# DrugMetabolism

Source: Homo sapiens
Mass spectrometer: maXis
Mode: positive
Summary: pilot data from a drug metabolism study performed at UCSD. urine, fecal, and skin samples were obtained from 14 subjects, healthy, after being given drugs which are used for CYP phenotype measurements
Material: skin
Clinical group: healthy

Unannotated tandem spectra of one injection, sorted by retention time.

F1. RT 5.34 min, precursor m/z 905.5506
89.0544 (49), 133.0823 (51), 177.1100 (60), 210.1143 (33), 601.3145 (28), 901.5605 (31), 902.5728 (60), 902.8220 (46), 903.0700 (54), 903.3270 (29), 903.5800 (49), 903.6234 (42), 903.8116 (159), 905.5480 (999)

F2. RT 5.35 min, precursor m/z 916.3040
89.0551 (57), 133.0856 (47), 166.0886 (30), 177.1093 (33), 188.1016 (25), 232.1284 (27), 254.1458 (30), 601.3126 (37), 899.8021 (26), 900.0477 (30), 914.0961 (30), 914.3395 (31), 914.5852 (41), 916.3021 (999)

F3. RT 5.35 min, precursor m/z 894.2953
89.0564 (33), 117.0851 (18), 133.0831 (89), 166.0888 (42), 177.1113 (55), 221.1359 (28), 309.1942 (25), 890.6323 (22), 891.5614 (52), 891.8068 (41), 892.0662 (21), 892.3105 (37), 892.5272 (34), 894.2909 (999)

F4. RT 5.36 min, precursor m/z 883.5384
89.0551 (41), 102.0641 (28), 133.0830 (85), 177.1093 (43), 188.1038 (28), 232.1290 (24), 880.5458 (28), 880.8266 (35), 881.0571 (41), 881.2971 (31), 881.5638 (24), 881.6434 (28), 881.7983 (172), 883.5355 (999)

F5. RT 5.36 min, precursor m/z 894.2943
89.0544 (53), 133.0815 (69), 155.0987 (47), 166.0895 (35), 177.1090 (49), 210.1144 (31), 221.1174 (40), 314.2419 (30), 890.5829 (37), 891.5667 (86), 891.6318 (35), 892.0700 (54), 892.5793 (51), 894.2918 (999)

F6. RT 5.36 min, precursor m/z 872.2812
89.0550 (44), 133.0852 (72), 177.1082 (78), 188.1011 (31), 221.1389 (38), 232.1297 (45), 336.2580 (51), 869.5503 (53), 869.7977 (42), 870.0594 (52), 870.5096 (39), 870.5604 (31), 870.6729 (43), 872.2797 (999)

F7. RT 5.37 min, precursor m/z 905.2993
133.0812 (52), 221.1389 (57), 254.1419 (48), 861.5296 (99), 872.2870 (49), 901.5757 (170), 901.6325 (99), 902.5908 (67), 902.6336 (74), 903.0814 (52), 903.5365 (131), 903.6002 (118), 903.7918 (100), 905.2990 (999)

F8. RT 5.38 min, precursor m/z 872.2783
89.0550 (47), 133.0821 (52), 166.0886 (38), 177.1094 (66), 377.2181 (37), 868.6017 (48), 869.5312 (65), 869.5791 (52), 869.7890 (39), 870.0505 (36), 870.5568 (61), 870.6093 (43), 870.6983 (78), 872.2792 (999)

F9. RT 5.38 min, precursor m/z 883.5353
89.0565 (54), 133.0819 (89), 144.0739 (79), 177.1073 (54), 210.1126 (39), 421.2463 (38), 839.2613 (43), 861.5273 (46), 879.5451 (61), 880.5517 (56), 881.0594 (50), 881.5723 (140), 881.8007 (135), 883.5372 (999)

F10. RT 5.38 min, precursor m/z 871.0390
89.0583 (159), 102.0635 (172), 124.0778 (152), 125.0948 (154), 133.0820 (414), 188.1011 (174), 199.1272 (143), 431.3521 (242), 839.7556 (149), 856.2663 (143), 867.5948 (999), 868.6100 (679), 869.4565 (145), 871.0374 (424)

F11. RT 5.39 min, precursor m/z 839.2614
89.0549 (48), 133.0831 (75), 144.0730 (31), 177.1092 (33), 188.1036 (33), 210.1156 (38), 254.1444 (38), 835.5414 (41), 836.7802 (48), 837.0418 (39), 837.2822 (35), 837.4536 (29), 837.5702 (58), 839.2585 (999)

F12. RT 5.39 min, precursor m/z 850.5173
89.0547 (54), 133.0816 (64), 144.0767 (28), 177.1147 (50), 188.1028 (51), 191.7688 (32), 265.1562 (37), 847.5471 (112), 847.7982 (46), 848.0427 (34), 848.5542 (48), 848.5986 (48), 848.7698 (122), 850.5173 (999)

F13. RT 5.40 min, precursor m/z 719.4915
167.1098 (7), 177.1121 (7), 227.1173 (7), 227.1366 (7), 284.2661 (13), 403.2525 (9), 715.4660 (12), 715.5311 (11), 716.4613 (31), 716.5398 (11), 716.9618 (22), 717.4538 (52), 717.5016 (55), 719.4916 (999)

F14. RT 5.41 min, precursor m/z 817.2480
133.0845 (75), 166.0894 (45), 184.0727 (39), 254.1398 (44), 336.2589 (55), 358.2762 (53), 813.5588 (93), 813.5903 (86), 814.5219 (69), 814.5587 (113), 814.6218 (54), 815.4946 (117), 815.5693 (131), 817.2442 (999)

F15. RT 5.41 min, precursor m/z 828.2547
133.0835 (82), 144.0749 (54), 166.0872 (71), 177.1050 (71), 188.1031 (57), 221.1191 (89), 232.1286 (59), 811.5676 (46), 824.5727 (306), 825.4797 (64), 825.5755 (141), 826.5635 (118), 826.6620 (118), 828.2519 (999)

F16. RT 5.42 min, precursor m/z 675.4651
283.2610 (6), 284.2673 (8), 365.1307 (6), 672.4264 (10), 672.4748 (20), 673.4849 (36), 675.4645 (999)

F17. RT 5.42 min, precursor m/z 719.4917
227.1268 (54), 233.1724 (33), 280.2293 (38), 309.2791 (72), 419.2445 (40), 715.4491 (73), 715.4854 (68), 716.4001 (49), 716.4625 (547), 716.9650 (428), 717.4616 (379), 717.4971 (382), 717.9746 (98), 719.4918 (999)

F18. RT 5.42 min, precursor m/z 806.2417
89.0583 (64), 117.0855 (66), 144.0779 (112), 166.0895 (63), 177.1111 (76), 188.0983 (64), 337.1093 (63), 485.3433 (72), 802.5143 (90), 802.5702 (96), 803.5245 (278), 804.4850 (138), 804.5380 (197), 806.2358 (999)

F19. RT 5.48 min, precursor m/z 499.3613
111.0752 (13), 195.1367 (11), 227.1281 (35), 243.1219 (14), 245.1395 (38), 307.2311 (10), 313.2744 (78), 382.3059 (11), 439.2041 (12), 481.3560 (13), 483.3648 (37), 496.3546 (19), 497.3688 (45), 499.3614 (999)

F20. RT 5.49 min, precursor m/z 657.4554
654.4469 (8), 654.4973 (6), 655.4478 (19), 657.4547 (999)

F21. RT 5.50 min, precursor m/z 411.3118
95.0819 (34), 123.1127 (45), 133.0960 (41), 135.1121 (44), 147.1110 (36), 173.0930 (33), 191.1064 (77), 391.3143 (33), 393.3111 (57), 393.3454 (46), 395.2931 (41), 409.3067 (70), 409.3443 (43), 411.3130 (999)

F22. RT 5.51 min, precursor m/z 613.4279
147.1111 (8), 263.2359 (9), 277.2172 (13), 279.2326 (27), 281.2441 (10), 295.2280 (11), 317.1726 (8), 425.3450 (10), 592.4335 (9), 593.4570 (9), 610.4617 (16), 611.4240 (38), 611.4819 (16), 613.4285 (999)

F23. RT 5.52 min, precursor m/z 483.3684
79.0516 (16), 97.0979 (37), 109.0957 (23), 125.0916 (99), 171.1000 (39), 189.1111 (138), 203.1262 (22), 221.2254 (17), 227.1286 (66), 239.2344 (36), 463.3770 (17), 467.3685 (35), 481.3507 (897), 483.3690 (999)

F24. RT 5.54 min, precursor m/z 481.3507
125.0935 (9), 171.0988 (10), 189.1111 (9), 227.1257 (5), 461.3682 (5), 464.3705 (25), 465.3727 (13), 478.3328 (6), 478.3600 (7), 479.3522 (11), 481.3510 (999)

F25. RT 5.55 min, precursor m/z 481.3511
133.1020 (8), 189.1722 (11), 207.0997 (13), 291.2112 (13), 349.2923 (8), 445.3665 (9), 461.3603 (8), 464.3741 (134), 465.3728 (43), 478.3382 (30), 478.3970 (12), 479.2960 (10), 479.3445 (35), 481.3503 (999)

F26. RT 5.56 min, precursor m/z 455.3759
125.0910 (47), 143.1059 (43), 187.1462 (42), 189.1624 (50), 191.1758 (48), 239.2352 (64), 313.2749 (43), 395.3313 (42), 435.3261 (643), 436.3302 (148), 437.3434 (114), 439.3567 (108), 453.3376 (521), 455.3719 (999)

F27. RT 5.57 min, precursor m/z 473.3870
125.0938 (135), 217.1429 (360), 239.2411 (165), 251.0471 (80), 307.1096 (134), 313.2737 (489), 314.2750 (130), 363.1746 (373), 419.2347 (170), 453.3362 (106), 455.3723 (999), 456.3785 (360), 457.3815 (71), 471.3489 (131)

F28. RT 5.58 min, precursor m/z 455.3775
81.0662 (143), 97.0976 (116), 163.1510 (112), 173.1290 (139), 191.1752 (145), 327.0737 (154), 369.1281 (250), 411.1765 (436), 435.3289 (551), 436.3287 (201), 437.3362 (219), 439.3590 (131), 453.2015 (127), 453.3412 (999)

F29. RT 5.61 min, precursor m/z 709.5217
133.0859 (42), 175.1311 (40), 215.1570 (30), 317.0306 (31), 333.2001 (31), 378.3399 (34), 397.2924 (30), 633.3316 (37), 705.4531 (33), 705.4965 (40), 706.5037 (103), 707.3928 (137), 707.4956 (295), 709.5228 (999)

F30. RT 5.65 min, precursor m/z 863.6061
133.0811 (13), 135.1118 (9), 143.1050 (10), 221.1552 (9), 284.2692 (9), 309.2465 (9), 337.2209 (9), 398.3507 (9), 843.6121 (10), 859.5724 (24), 859.6477 (23), 860.5787 (32), 861.5546 (68), 863.6047 (999)

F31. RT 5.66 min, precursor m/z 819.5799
125.1264 (7), 147.0767 (7), 184.0758 (7), 283.2670 (7), 295.2272 (11), 437.3518 (7), 638.5307 (8), 640.5739 (7), 656.5358 (7), 781.5678 (7), 815.5807 (31), 816.5709 (33), 817.5506 (56), 819.5793 (999)

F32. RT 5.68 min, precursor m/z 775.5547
133.0820 (7), 149.0591 (8), 283.1741 (6), 413.3083 (6), 465.3948 (6), 605.4757 (6), 771.5833 (18), 772.4941 (6), 772.5408 (8), 772.6036 (9), 772.9956 (6), 773.4428 (12), 773.5151 (41), 775.5534 (999)

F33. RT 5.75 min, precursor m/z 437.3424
419.3348 (12), 437.3421 (999)

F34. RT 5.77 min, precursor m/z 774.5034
133.0847 (24), 166.0878 (12), 177.1142 (19), 188.1001 (11), 421.2391 (13), 763.5111 (17), 764.0125 (11), 770.5597 (17), 771.4984 (34), 771.5548 (39), 772.0199 (119), 772.4696 (14), 772.5310 (110), 774.5024 (999)

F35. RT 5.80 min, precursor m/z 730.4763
89.0564 (14), 133.0843 (20), 166.0889 (11), 177.1114 (13), 188.1016 (14), 321.2431 (9), 697.9742 (11), 719.4911 (11), 719.9854 (9), 727.4379 (9), 727.5223 (18), 727.9979 (72), 728.4988 (70), 730.4767 (999)

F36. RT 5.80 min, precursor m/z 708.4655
89.0547 (11), 133.0834 (21), 144.0751 (10), 166.0911 (10), 177.1103 (13), 210.1166 (8), 232.1299 (9), 675.4728 (6), 697.4701 (12), 697.9709 (14), 705.4959 (7), 705.9865 (94), 706.4882 (69), 708.4625 (999)

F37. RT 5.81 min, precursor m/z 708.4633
89.0553 (11), 117.0851 (8), 133.0821 (17), 144.0739 (10), 166.0883 (22), 177.1114 (15), 188.0992 (12), 232.1293 (7), 697.4722 (11), 697.9731 (11), 705.4883 (11), 705.9854 (79), 706.4879 (70), 708.4633 (999)

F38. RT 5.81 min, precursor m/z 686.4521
89.0553 (15), 117.0872 (8), 133.0835 (29), 144.0745 (6), 166.0878 (9), 175.1298 (8), 177.1111 (13), 221.1385 (9), 675.4595 (11), 675.9543 (6), 683.4854 (13), 683.9719 (65), 684.4763 (43), 686.4499 (999)

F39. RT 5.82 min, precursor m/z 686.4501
89.0557 (15), 117.0875 (12), 133.0833 (22), 144.0750 (9), 177.1105 (18), 232.1266 (10), 295.0098 (12), 333.1857 (10), 675.4567 (17), 675.9670 (12), 683.4998 (9), 683.9725 (76), 684.4717 (61), 686.4499 (999)

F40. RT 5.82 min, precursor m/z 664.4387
89.0547 (12), 117.0878 (6), 133.0835 (21), 144.0756 (8), 166.0875 (9), 177.1117 (13), 188.1019 (6), 221.1384 (5), 653.4482 (13), 653.9438 (10), 661.4821 (6), 661.9591 (48), 662.4615 (44), 664.4377 (999)

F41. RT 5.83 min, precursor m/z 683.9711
89.0549 (180), 133.0825 (200), 166.0900 (200), 177.1104 (154), 188.1031 (158), 210.1147 (118), 254.1421 (161), 295.0098 (132), 411.2361 (115), 447.3010 (129), 483.3720 (118), 653.4438 (133), 681.5254 (372), 683.9741 (999)

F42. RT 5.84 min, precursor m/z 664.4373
89.0555 (10), 133.0829 (15), 177.1099 (12), 188.1031 (8), 210.1173 (9), 232.1271 (8), 276.1533 (7), 631.4328 (7), 653.4537 (10), 653.9475 (15), 661.4575 (9), 661.9563 (67), 662.4608 (44), 664.4370 (999)

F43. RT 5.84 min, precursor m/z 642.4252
89.0561 (16), 117.0872 (7), 133.0827 (17), 144.0759 (7), 177.1109 (19), 210.1158 (6), 221.1375 (10), 505.2942 (6), 631.4367 (10), 631.9325 (13), 639.4515 (7), 639.9464 (42), 640.4476 (36), 642.4241 (999)

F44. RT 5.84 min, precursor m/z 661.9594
89.0550 (462), 133.0832 (277), 144.0755 (241), 166.0876 (218), 177.1117 (263), 210.1123 (192), 221.1364 (204), 276.1562 (193), 631.4329 (244), 653.4453 (207), 653.9484 (190), 658.4937 (436), 659.4667 (446), 661.9592 (999)

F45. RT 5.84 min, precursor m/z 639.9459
89.0552 (291), 133.0839 (295), 144.0727 (95), 166.0881 (208), 177.1109 (309), 188.1023 (94), 210.1156 (84), 221.1388 (147), 313.2768 (102), 631.4348 (242), 631.9365 (229), 632.4392 (89), 637.4462 (277), 639.9430 (999)

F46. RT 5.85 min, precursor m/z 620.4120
89.0549 (18), 133.0825 (23), 177.1103 (12), 393.9705 (9), 413.9759 (7), 475.9937 (8), 477.9906 (15), 540.0054 (32), 558.0145 (13), 609.4183 (16), 609.9263 (15), 617.9327 (30), 618.4363 (29), 620.4110 (999)

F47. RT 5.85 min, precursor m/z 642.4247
89.0549 (12), 115.0716 (10), 117.0880 (20), 133.0844 (20), 144.0752 (10), 166.0878 (11), 177.1103 (11), 609.4226 (11), 631.4316 (16), 631.9327 (14), 639.4592 (14), 639.9419 (45), 640.4490 (46), 642.4240 (999)

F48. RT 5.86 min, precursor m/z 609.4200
85.0959 (202), 89.0555 (737), 133.0834 (999), 144.0757 (240), 166.0880 (554), 177.1106 (450), 188.1019 (463), 210.1130 (267), 232.1293 (420), 254.1434 (252), 276.1552 (164), 607.4186 (261), 607.4592 (197), 609.4236 (345)

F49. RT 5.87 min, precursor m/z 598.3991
89.0543 (17), 133.0830 (24), 144.0754 (6), 155.0988 (8), 166.0878 (8), 177.1110 (20), 199.1261 (9), 221.1375 (8), 423.3636 (6), 587.4064 (18), 587.9091 (9), 595.9236 (27), 596.4241 (21), 598.3981 (999)

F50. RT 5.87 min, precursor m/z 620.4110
89.0557 (16), 133.0842 (16), 177.1107 (16), 188.1010 (11), 289.9428 (12), 393.9717 (15), 413.9771 (14), 477.9879 (18), 540.0065 (56), 558.0169 (27), 617.4766 (13), 617.9312 (44), 618.4337 (30), 620.4108 (999)

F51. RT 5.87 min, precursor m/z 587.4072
85.0967 (235), 89.0555 (919), 133.0827 (999), 144.0742 (419), 166.0883 (602), 177.1096 (458), 188.1026 (668), 210.1175 (425), 232.1300 (366), 254.1407 (311), 276.1551 (322), 461.2646 (249), 585.3807 (163), 585.4344 (301)

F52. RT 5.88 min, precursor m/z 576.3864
89.0549 (23), 133.0827 (25), 155.0962 (9), 166.0901 (11), 177.1093 (24), 188.1031 (9), 199.1241 (9), 221.1383 (15), 299.2567 (8), 565.3940 (18), 565.8940 (11), 573.9034 (14), 574.4081 (17), 576.3851 (999)

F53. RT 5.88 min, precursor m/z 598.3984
89.0555 (19), 133.0852 (21), 144.0755 (11), 166.0896 (17), 177.1110 (13), 188.1016 (13), 210.1149 (11), 423.3571 (11), 439.2605 (10), 565.3936 (14), 587.4056 (18), 595.9181 (37), 596.4214 (33), 598.3979 (999)

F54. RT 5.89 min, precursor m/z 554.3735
89.0552 (49), 133.0825 (45), 155.0967 (15), 177.1103 (38), 199.1229 (14), 210.1156 (11), 221.1385 (22), 243.1507 (12), 543.3831 (16), 543.8846 (12), 551.6322 (12), 551.8959 (12), 552.4008 (14), 554.3721 (999)

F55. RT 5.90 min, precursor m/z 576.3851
89.0554 (21), 133.0836 (33), 183.1371 (13), 188.1009 (13), 263.2372 (14), 277.2171 (34), 281.2450 (29), 295.2280 (44), 299.2580 (27), 561.4900 (16), 565.3960 (20), 565.8934 (15), 574.4073 (21), 576.3849 (999)

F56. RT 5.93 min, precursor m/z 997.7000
993.7485 (22), 994.7493 (12), 997.7001 (999)

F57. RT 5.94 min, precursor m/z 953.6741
949.7220 (22), 950.7221 (7), 953.6738 (999)

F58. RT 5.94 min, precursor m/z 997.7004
133.0833 (6), 933.7036 (6), 993.7447 (26), 994.7400 (11), 997.6996 (999)

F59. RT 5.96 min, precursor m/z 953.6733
177.1100 (5), 889.6758 (14), 949.7159 (26), 950.7214 (10), 953.6743 (999)

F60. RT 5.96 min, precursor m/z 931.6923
89.0557 (310), 117.0866 (119), 133.0835 (568), 161.1136 (68), 175.0944 (71), 177.1105 (493), 221.1382 (170), 265.1629 (114), 297.3127 (64), 341.3421 (198), 385.3639 (79), 679.4172 (71), 929.6448 (126), 931.6918 (999)
